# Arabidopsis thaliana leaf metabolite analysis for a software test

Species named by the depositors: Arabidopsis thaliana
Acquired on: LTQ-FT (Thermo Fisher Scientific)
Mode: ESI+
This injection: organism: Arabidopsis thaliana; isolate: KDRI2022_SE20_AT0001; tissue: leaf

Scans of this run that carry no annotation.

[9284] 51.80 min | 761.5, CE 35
strong (>30%): 663.4
medium (5-30%): 581.4 599.4
weak (<5%): 504.5 645.5

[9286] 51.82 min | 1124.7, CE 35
strong (>30%): 1065.6 1066.6
medium (5-30%): 995.6 1105.8 1106.6
weak (<5%): 1038.6

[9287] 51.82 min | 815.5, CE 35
strong (>30%): 491.2 565.3
medium (5-30%): 347.2

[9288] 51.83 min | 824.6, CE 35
strong (>30%): 533.2
medium (5-30%): 349.2 567.3 581.3 609.3 627.2 771.4
weak (<5%): 663.3 770.6

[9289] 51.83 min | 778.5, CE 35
strong (>30%): 719.3
medium (5-30%): 281.1 429.9 468.1 486.2 501.5 554.1 595.3 616.4 639.4 666.4 680.4 720.4 732.4

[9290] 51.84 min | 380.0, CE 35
strong (>30%): 311.9

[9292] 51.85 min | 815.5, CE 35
strong (>30%): 491.2 565.2
medium (5-30%): 347.2
weak (<5%): 731.3

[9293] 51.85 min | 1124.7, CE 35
strong (>30%): 1065.7 1066.6
medium (5-30%): 995.6 1105.6 1106.6
weak (<5%): 994.6 1096.7

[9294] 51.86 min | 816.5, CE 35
strong (>30%): 491.2 565.3
medium (5-30%): 347.2 492.2 566.3

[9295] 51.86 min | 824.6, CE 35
strong (>30%): 533.2
medium (5-30%): 523.5 567.3 568.3 581.3 609.5 627.4 661.4 771.2 788.6 807.4
weak (<5%): 335.3 613.2 662.5

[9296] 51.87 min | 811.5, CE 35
strong (>30%): 680.2 736.7
medium (5-30%): 665.8 666.5 681.0 723.0 727.9 737.5 787.9 788.6 793.2 793.9 801.9
weak (<5%): 581.4

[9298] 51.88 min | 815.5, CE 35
strong (>30%): 491.3 565.3
medium (5-30%): 347.3

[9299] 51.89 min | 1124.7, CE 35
strong (>30%): 1065.7 1066.6
medium (5-30%): 994.6 995.6 1105.6 1106.6

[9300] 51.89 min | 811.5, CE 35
strong (>30%): 680.1 736.7
medium (5-30%): 666.4 681.0 722.8 728.1 737.5 788.2 789.1 793.6 801.9
weak (<5%): 581.3 599.2 665.7

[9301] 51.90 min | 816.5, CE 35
strong (>30%): 491.2 565.3
medium (5-30%): 347.2 492.2 566.3

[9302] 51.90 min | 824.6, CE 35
strong (>30%): 533.2 567.2
medium (5-30%): 477.4 497.3 554.6 568.3 581.2 599.4 609.4 613.4 627.5 661.5 771.3 788.2

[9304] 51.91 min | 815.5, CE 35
strong (>30%): 491.2 565.2
medium (5-30%): 347.2
weak (<5%): 731.4

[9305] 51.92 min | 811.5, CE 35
strong (>30%): 680.5 736.4 737.0
medium (5-30%): 581.3 599.2 666.0 666.8 679.8 722.8 728.1 788.2 793.5 801.6
weak (<5%): 788.8

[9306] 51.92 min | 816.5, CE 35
strong (>30%): 491.2 565.2
medium (5-30%): 347.2 492.2 566.4

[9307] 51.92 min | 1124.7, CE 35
strong (>30%): 1065.6 1066.6
medium (5-30%): 995.6 1105.8 1106.7
weak (<5%): 1038.6 1096.6

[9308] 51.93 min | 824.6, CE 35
strong (>30%): 533.2 567.3
medium (5-30%): 497.3 568.3 581.4 599.2 609.4 613.3 626.4 627.3 661.4 678.9 788.9 806.3

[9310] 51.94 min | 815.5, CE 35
strong (>30%): 491.3 565.3
medium (5-30%): 347.3

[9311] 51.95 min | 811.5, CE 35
strong (>30%): 736.6
medium (5-30%): 581.4 599.2 666.1 679.8 680.5 722.7 737.5 788.2 793.6 801.9

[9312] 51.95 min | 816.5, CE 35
strong (>30%): 491.2 565.3
medium (5-30%): 347.2 492.3 566.4

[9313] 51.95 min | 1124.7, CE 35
strong (>30%): 1066.6
medium (5-30%): 995.6 1065.7 1106.7
weak (<5%): 1105.8

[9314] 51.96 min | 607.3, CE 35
strong (>30%): 547.2 579.2
medium (5-30%): 395.2 519.3 548.2 580.3 589.2
weak (<5%): 487.2

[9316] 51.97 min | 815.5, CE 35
strong (>30%): 491.2 565.2
medium (5-30%): 347.3
weak (<5%): 731.4

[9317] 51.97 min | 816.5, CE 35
strong (>30%): 491.2 565.2
medium (5-30%): 347.2 492.2 566.3

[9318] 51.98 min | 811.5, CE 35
strong (>30%): 680.1 736.3 737.0
medium (5-30%): 581.3 582.4 599.3 613.4 666.1 681.0 722.6 723.5 788.1 788.9 793.2

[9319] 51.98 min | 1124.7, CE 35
strong (>30%): 1065.6 1066.6
medium (5-30%): 995.6 1105.7 1106.7
weak (<5%): 994.5
